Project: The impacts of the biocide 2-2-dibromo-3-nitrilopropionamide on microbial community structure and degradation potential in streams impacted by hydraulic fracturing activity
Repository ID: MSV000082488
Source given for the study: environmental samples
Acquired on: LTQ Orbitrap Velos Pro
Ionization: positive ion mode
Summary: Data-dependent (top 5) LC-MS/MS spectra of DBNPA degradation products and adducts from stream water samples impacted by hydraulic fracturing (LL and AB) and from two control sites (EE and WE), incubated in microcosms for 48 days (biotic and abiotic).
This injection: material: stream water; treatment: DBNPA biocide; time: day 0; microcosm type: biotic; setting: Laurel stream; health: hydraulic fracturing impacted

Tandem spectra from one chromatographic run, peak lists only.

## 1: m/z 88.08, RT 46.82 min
59.9181 3
70.0651 100
71.0491 20
74.0902 3

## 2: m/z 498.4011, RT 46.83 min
210.1481 7
216.1230 24
223.1461 5
295.8933 6
337.2111 10
355.2401 9
368.4337 5
382.2360 7
391.7437 100
392.2452 51
392.7453 7
404.7523 7
417.2762 9
433.2822 7
454.3474 21
455.3220 7
480.9008 6
481.0943 11
481.3023 19
481.3377 11
482.0624 18
491.5217 6

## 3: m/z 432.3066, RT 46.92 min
208.9531 2
210.9497 2
310.7589 2
320.9191 11
322.9159 7
369.1487 8
387.0907 13
414.0802 100

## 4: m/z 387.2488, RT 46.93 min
227.1750 2
337.2108 2
338.2155 17
355.2238 7
356.2261 41
369.2383 11
370.2417 100

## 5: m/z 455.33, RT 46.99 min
182.1539 4
209.1650 27
210.1490 31
210.1682 14
211.1521 6
226.1914 5
227.1754 4
227.1948 5
228.1595 7
327.2690 5
327.2772 5
336.2282 24
337.2129 16
337.2310 17
338.2160 2
418.3256 5
436.3172 100
436.3365 94
437.3197 26
455.3293 25

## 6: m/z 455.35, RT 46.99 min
182.1540 6
209.1650 34
210.1490 39
210.1682 16
211.1522 6
226.1915 7
227.1754 6
227.1949 6
228.1595 8
309.2537 2
326.2805 2
327.2677 7
327.2749 6
336.2282 28
337.2128 20
337.2307 19
338.2159 2
344.2918 2
418.3257 6
436.3169 100
436.3367 84
437.3199 38

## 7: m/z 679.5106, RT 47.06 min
209.1665 9
210.1505 4
226.1931 4
326.2827 10
336.2306 18
337.2148 5
435.3363 33
436.3206 10
436.3386 8
452.3629 21
453.3461 7
453.3673 4
552.4521 4
562.3997 12
563.4042 4
569.4791 5
643.4957 11
644.4995 5
661.5062 83
662.5095 41
663.5134 7
679.5159 100

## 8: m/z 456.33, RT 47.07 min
209.1649 27
210.1489 31
210.1682 29
211.1522 36
211.1718 6
212.1554 5
226.1913 3
227.1949 5
228.1594 5
229.1626 6
327.2800 6
328.2825 18
336.2283 10
337.2315 28
338.2168 18
338.2333 17
339.2184 6
419.3289 4
435.3324 3
437.3188 100
437.3395 83
438.3224 61

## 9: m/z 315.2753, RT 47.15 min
86.9556 5
87.9876 6
97.9356 6
100.9221 5
120.0236 25
126.1633 5
174.2217 7
176.9027 5
182.1556 6
193.1387 12
225.8955 7
227.1756 24
234.1764 11
305.7237 100
306.2254 36
306.6721 6
306.7252 9

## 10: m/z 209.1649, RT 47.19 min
82.0650 3
83.0855 5
84.0807 2
96.0808 6
100.1121 100
110.0601 10
127.0866 63
139.0867 94
192.1382 6

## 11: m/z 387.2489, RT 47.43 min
210.1489 2
227.1755 4
228.1595 3
242.1751 3
337.2121 42
355.2228 32
369.2381 100

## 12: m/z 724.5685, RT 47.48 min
221.0049 2
238.1650 3
239.2044 3
310.6729 3
334.3671 3
340.6882 3
422.8816 2
505.1029 17
506.1063 47
523.1134 41
524.1168 100
551.0715 3
616.1709 7
679.4105 13
706.1994 4

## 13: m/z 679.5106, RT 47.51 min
209.1665 10
210.1505 5
226.1931 5
326.2827 12
336.2307 20
337.2149 6
435.3365 39
436.3209 12
436.3389 10
452.3631 24
453.3463 8
453.3673 5
552.4522 5
562.3997 13
563.4041 5
569.4792 6
643.4960 13
644.5007 5
661.5063 100
662.5098 48
663.5137 8
679.5161 100

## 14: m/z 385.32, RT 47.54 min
120.0236 6
175.0029 4
193.1384 3
202.1068 4
210.0783 3
226.1449 5
234.1776 10
302.1955 3
318.2146 4
334.7276 36
335.2294 9
339.2193 3
350.0645 5
353.2072 20
353.9701 6
357.0587 6
367.0912 10
367.1509 5
367.2232 9
368.0765 100
375.2979 3
375.7976 3

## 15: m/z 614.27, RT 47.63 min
210.1492 4
259.2020 3
337.2127 17
355.2234 8
369.2388 16
435.3338 3
453.3442 7
454.3262 4
468.3436 4
563.3812 11
577.3969 4
581.3917 21
582.3944 3
595.4073 100
596.4103 14

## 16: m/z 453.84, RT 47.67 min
209.1650 13
210.1490 4
226.1916 6
336.2283 12
417.3228 3
435.3332 100

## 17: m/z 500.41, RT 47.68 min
210.1489 3
245.1860 7
256.1544 8
337.2121 18
355.2227 13
355.2596 3
482.3227 100

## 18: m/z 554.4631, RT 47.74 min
209.1658 31
210.1499 16
210.1692 8
212.1656 16
226.1924 7
227.1766 9
311.2707 8
328.2974 77
329.3009 33
336.2297 22
337.2141 16
337.2318 10
343.3083 100
344.3120 45
435.3351 40
436.3385 30
438.3347 29
439.3383 17
453.3457 75
454.3490 57
536.4560 89
537.4592 100

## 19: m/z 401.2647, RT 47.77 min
227.1753 2
242.1751 3
256.2060 11
273.2325 13
337.2122 22
355.2230 4
369.2384 100
383.2176 7
383.2538 19

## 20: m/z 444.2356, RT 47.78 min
157.0860 4
159.1016 15
177.0677 10
215.1277 9
223.0731 2
233.0939 3
233.1384 29
241.0839 4
251.1047 5
269.1151 10
307.1304 4
325.1411 15
343.1516 17
399.1781 100
426.0963 2

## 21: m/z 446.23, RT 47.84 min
149.0807 2
157.0859 4
159.1016 18
179.0647 13
215.1277 9
225.0701 4
233.1384 30
235.0909 3
243.0808 5
253.1014 6
271.1119 12
309.1273 6
327.1380 18
345.1483 18
383.1629 2
401.1747 100

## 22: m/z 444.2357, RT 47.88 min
120.0236 10
177.0681 10
210.1489 15
226.1916 10
233.1376 11
234.1420 18
326.1444 9
331.7556 18
336.2296 19
344.1555 10
380.8071 19
381.3093 18
382.2994 9
395.2862 26
395.7876 8
399.1773 11
399.2515 7
400.1815 100
427.0556 11
435.3327 30
435.8340 25
436.3355 22

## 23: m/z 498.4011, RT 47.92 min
140.8696 6
158.8323 6
216.1230 16
228.1754 11
245.2009 18
253.0733 6
291.1934 10
337.2110 12
354.2537 12
355.2379 55
391.7435 100
392.2455 45
392.7455 7
454.3462 31
457.3653 6
480.8804 41
481.1069 9
481.3025 19
481.3571 9
481.8856 6
482.0591 8
482.3394 18

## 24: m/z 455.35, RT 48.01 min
209.1649 20
210.1489 5
210.1682 20
211.1521 5
226.1914 7
227.1948 7
327.2822 4
336.2282 7
337.2315 21
344.3101 2
418.3259 7
436.3361 100
437.3390 16
445.3391 2
455.3493 27

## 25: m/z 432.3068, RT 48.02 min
120.0235 4
208.9535 2
210.9504 2
318.9221 2
320.9193 15
321.9226 4
322.9160 10
369.1484 14
387.0905 13
396.0515 3
414.0802 100
422.3474 5
423.3526 3

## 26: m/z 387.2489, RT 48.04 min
120.0236 4
259.2173 3
337.2127 4
338.2156 19
355.2227 7
356.2262 24
369.2383 19
370.2419 100

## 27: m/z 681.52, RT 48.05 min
209.1654 6
210.1493 3
210.1687 3
226.1918 3
326.2809 4
327.2845 4
336.2288 8
337.2321 7
418.3268 2
435.3340 12
436.3374 24
437.3206 4
452.3607 5
453.3642 9
454.3473 5
553.4526 5
563.4005 6
570.4791 3
644.4955 7
662.5057 95
663.5090 34
681.5186 100

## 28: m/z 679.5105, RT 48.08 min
209.1665 8
210.1505 4
226.1931 4
309.2560 3
326.2827 9
336.2307 15
337.2149 4
435.3365 29
436.3203 10
452.3631 20
453.3464 6
552.4523 4
561.4166 3
562.4000 12
563.4044 3
569.4791 5
643.4958 12
644.4998 4
661.5063 100
662.5096 40
663.5137 5
679.5160 74

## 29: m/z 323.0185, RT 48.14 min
223.0391 2
251.0340 21
278.0571 6
295.0237 28
304.0241 100
305.0275 29
323.0186 21

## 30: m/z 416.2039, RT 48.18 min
120.0235 21
216.1229 20
242.0454 7
260.2049 9
283.1721 6
290.2485 16
292.2376 11
307.2736 8
318.8960 58
336.9070 49
343.1524 14
356.3167 6
366.7175 7
371.0613 15
371.1457 9
371.2274 100
384.2200 7
394.8964 6
398.0758 12
399.1776 33
400.9095 6
407.3147 7

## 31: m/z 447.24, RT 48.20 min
119.9689 3
120.0238 13
123.9153 3
159.1015 6
160.1048 5
179.0657 5
180.0678 3
233.1388 7
234.1411 7
272.1146 5
296.2063 5
296.3623 3
310.1295 3
327.1369 5
328.1420 16
346.1516 8
401.1745 16
402.1786 100
429.0718 66
429.2861 30
430.2291 4
437.8295 7

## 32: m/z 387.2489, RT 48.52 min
210.1490 4
227.1755 5
228.1595 4
242.1751 4
259.2018 2
337.2121 49
355.2228 32
369.2381 100

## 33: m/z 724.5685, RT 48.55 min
216.1614 4
230.2105 4
314.0412 4
352.1999 4
402.2697 4
431.7295 4
505.1044 12
506.1067 37
509.1379 4
523.1136 50
524.1174 100
530.1691 4
576.5614 4
577.4781 5
616.1718 13
640.4766 4
674.9071 5
678.4984 10
679.4114 26
699.3283 4
706.4529 16
710.4034 4

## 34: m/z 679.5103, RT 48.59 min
209.1665 12
210.1506 6
226.1932 5
326.2828 12
336.2307 22
337.2151 6
435.3365 39
436.3203 11
436.3398 12
452.3632 25
453.3461 8
453.3676 6
552.4522 5
562.3998 14
563.4043 5
569.4792 6
643.4960 13
644.4996 6
661.5065 100
662.5093 57
663.5132 9
679.5163 58

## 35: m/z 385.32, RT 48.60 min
120.0234 6
175.0027 9
199.1694 3
210.0792 3
227.1736 3
231.0617 2
234.1777 10
240.1582 3
334.7274 25
335.2288 7
350.0660 6
353.2073 12
357.0588 5
357.0868 3
367.0911 10
367.1510 5
367.2235 10
367.2581 7
368.0765 100
368.7285 2
375.2930 3
375.7974 4

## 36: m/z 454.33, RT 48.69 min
209.1649 21
210.1489 6
226.1915 8
326.2804 2
336.2282 16
343.3068 2
417.3227 4
435.3331 100
436.3367 13

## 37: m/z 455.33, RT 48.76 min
209.1650 16
210.1490 6
210.1683 16
211.1523 4
226.1914 5
227.1948 5
327.2820 3
336.2283 6
337.2317 15
418.3260 6
436.3363 100
437.3395 15

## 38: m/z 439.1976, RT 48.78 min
202.0499 20
210.1490 5
211.1526 4
265.0608 6
331.0711 4
338.2344 4
339.2357 5
349.0840 3
354.2377 3
366.0873 9
377.1129 18
394.0815 12
394.1398 79
395.0668 12
411.0599 3
411.8647 6
412.0933 100
420.3321 3
421.0461 3
421.2680 3
422.1135 73
422.1719 6

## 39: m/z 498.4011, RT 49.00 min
216.1229 31
228.1742 12
245.2010 19
256.2062 33
273.2322 16
291.1944 16
337.2118 16
354.2525 16
355.2376 63
382.2350 9
383.2716 20
391.7437 100
392.2448 68
405.2521 8
454.3452 31
463.2936 14
480.8781 13
481.1258 14
481.3033 38
482.3405 13
482.3723 8
485.2838 8

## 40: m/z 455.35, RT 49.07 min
209.1650 19
210.1489 5
210.1683 19
211.1523 4
226.1915 6
227.1949 6
327.2816 3
336.2282 7
337.2317 18
338.2342 2
418.3260 6
436.3362 100
437.3393 20

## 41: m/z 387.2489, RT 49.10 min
120.0236 4
338.2155 19
355.2232 4
356.2261 25
369.2382 7
370.2419 100

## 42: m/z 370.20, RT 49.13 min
120.0236 5
141.0912 3
159.1017 8
177.0677 7
210.1487 7
211.1523 5
227.1755 3
228.1594 5
228.1786 2
229.1631 3
233.0940 2
242.1750 5
243.1786 5
251.1046 4
269.1148 6
325.1411 29
337.2122 78
338.2156 100
342.8899 7
350.0655 2
351.0693 6
352.0713 32

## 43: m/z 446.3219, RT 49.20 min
120.0237 13
136.9339 3
159.1016 8
176.8851 3
183.1581 4
215.1266 4
231.9490 3
233.1383 7
253.1016 3
306.9659 3
327.1380 9
345.1495 7
347.8514 5
352.2602 3
377.9250 3
387.2865 4
391.8870 4
401.1747 100
418.7689 3
428.0560 4
429.0706 11
430.0886 5

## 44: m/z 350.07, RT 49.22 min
303.0401 13
304.0241 12
304.0436 4
321.0507 44
322.0346 100
331.0712 9
332.0747 3
340.0452 2
340.2591 8
340.7609 7

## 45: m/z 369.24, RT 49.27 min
210.1489 10
227.1754 4
228.1594 5
242.1751 7
337.2121 100
350.0659 5
351.0693 21

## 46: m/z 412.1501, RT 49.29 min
120.0236 2
175.0024 3
283.2742 4
304.0239 3
323.0816 5
341.0922 8
366.0872 3
367.0924 12
367.2694 2
375.3008 8
384.0498 5
385.0809 2
394.0823 10
395.0663 100

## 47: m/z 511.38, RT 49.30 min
393.2860 62
475.3643 100
493.3748 67

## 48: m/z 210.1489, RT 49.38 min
82.0651 2
97.0648 2
100.0757 9
100.1121 11
110.0601 3
111.0441 30
112.0757 9
126.0914 9
128.0706 60
140.0706 25
142.0863 3
147.1169 10
149.1325 4
164.1434 9
166.1591 6
174.1277 2
175.1118 6
182.1539 100
192.1383 42
193.1223 3
210.1489 13

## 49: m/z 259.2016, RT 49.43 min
100.1120 20
117.1387 5
209.1648 100
210.1489 14
227.1754 52
242.1751 5

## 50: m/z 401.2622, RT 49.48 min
210.1490 2
227.1756 3
228.1595 3
242.1752 5
243.1785 3
337.2123 23
338.2158 27
369.2384 100
370.2417 83
383.2540 6
384.2576 5

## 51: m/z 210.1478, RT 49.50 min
82.0652 2
100.0758 9
100.1122 11
110.0602 3
111.0442 30
112.0758 10
126.0916 10
128.0708 65
140.0708 29
142.0864 2
147.1171 10
149.1327 4
164.1436 10
166.1593 5
174.1279 2
175.1120 6
182.1541 100
192.1386 45
193.1225 4

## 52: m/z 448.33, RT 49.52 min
205.1329 12
255.1703 16
256.1741 18
257.1587 9
270.1545 9
271.1381 8
273.1816 14
274.1845 16
292.1950 18
329.2077 14
338.2076 8
343.2222 14
380.1894 14
385.2350 10
398.2018 12
401.2551 8
403.0904 10
403.2157 10
416.2103 12
430.2268 100
431.2311 8
431.3037 11

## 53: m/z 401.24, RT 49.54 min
210.1492 9
227.1758 4
228.1598 6
242.1754 10
259.2020 2
337.2126 51
369.2386 100
370.2422 3
383.2544 6

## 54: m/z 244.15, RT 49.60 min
84.0807 17
91.9056 3
95.8909 2
119.8885 3
143.0699 2
161.7990 2
182.1179 2
194.1165 3
203.8071 2
209.9752 2
210.1492 19
211.1524 18
212.1281 64
212.1553 88
226.1438 100

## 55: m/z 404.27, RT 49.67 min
338.2158 5
339.2181 4
340.2209 15
370.2419 13
371.2444 13
372.2469 100
386.2625 5

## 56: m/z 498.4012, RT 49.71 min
174.0609 5
208.8167 4
216.1233 12
221.8896 5
268.9312 5
291.1940 7
298.0439 6
340.8396 5
391.7434 79
410.3055 6
428.1583 5
432.7842 7
453.3440 46
480.1272 100
481.0782 6

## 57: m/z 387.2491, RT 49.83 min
227.1756 3
228.1595 2
242.1751 2
337.2122 34
355.2229 31
369.2020 3
369.2382 100

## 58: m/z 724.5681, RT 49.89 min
308.2908 7
329.3954 7
340.7963 7
373.0270 7
382.7453 8
391.1626 7
406.8317 7
416.8052 7
477.0232 8
505.1027 17
506.1054 26
523.1140 35
524.1175 100
524.9769 7
528.9810 7
583.4014 7
605.2759 7
616.1747 13
617.1722 8
679.4114 31
680.5177 10
719.8250 7

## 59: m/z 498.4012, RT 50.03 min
216.1241 16
217.0172 3
223.2341 3
223.8213 3
233.7405 4
284.6850 5
289.8898 3
291.1949 11
337.2095 6
345.7406 3
359.9479 3
371.7642 2
391.7450 100
392.2472 55
392.7480 15
413.4011 3
420.8881 3
454.3475 8
455.0322 4
481.1294 8
481.3053 8
482.3418 4

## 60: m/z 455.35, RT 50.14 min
209.1650 18
210.1489 5
210.1683 19
211.1522 4
226.1915 6
227.1949 6
327.2820 3
336.2283 6
337.2316 17
338.2342 2
418.3258 6
436.3362 100
437.3391 20

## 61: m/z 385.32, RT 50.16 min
120.0237 6
175.0029 6
202.0499 5
208.1333 6
210.1489 4
211.1512 4
226.1440 9
234.1779 8
240.1596 7
242.1750 9
243.1788 9
244.1817 14
297.2544 3
334.7276 34
335.1977 6
335.2286 14
339.7519 4
350.0643 6
353.2071 55
367.0929 11
367.2230 16
368.0765 100

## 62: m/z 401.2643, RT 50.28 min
242.1752 3
243.1786 3
337.2122 10
338.2157 24
369.2385 50
370.2417 100
383.2538 2
384.2576 6

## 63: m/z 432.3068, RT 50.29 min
120.0236 3
208.9534 3
210.9508 3
254.2521 2
318.9209 3
319.9246 3
320.9191 21
321.9227 4
322.9161 15
334.3597 2
369.2073 3
387.0904 25
396.0493 9
401.2580 3
414.0801 100
414.2323 8
422.3500 2
423.3529 2
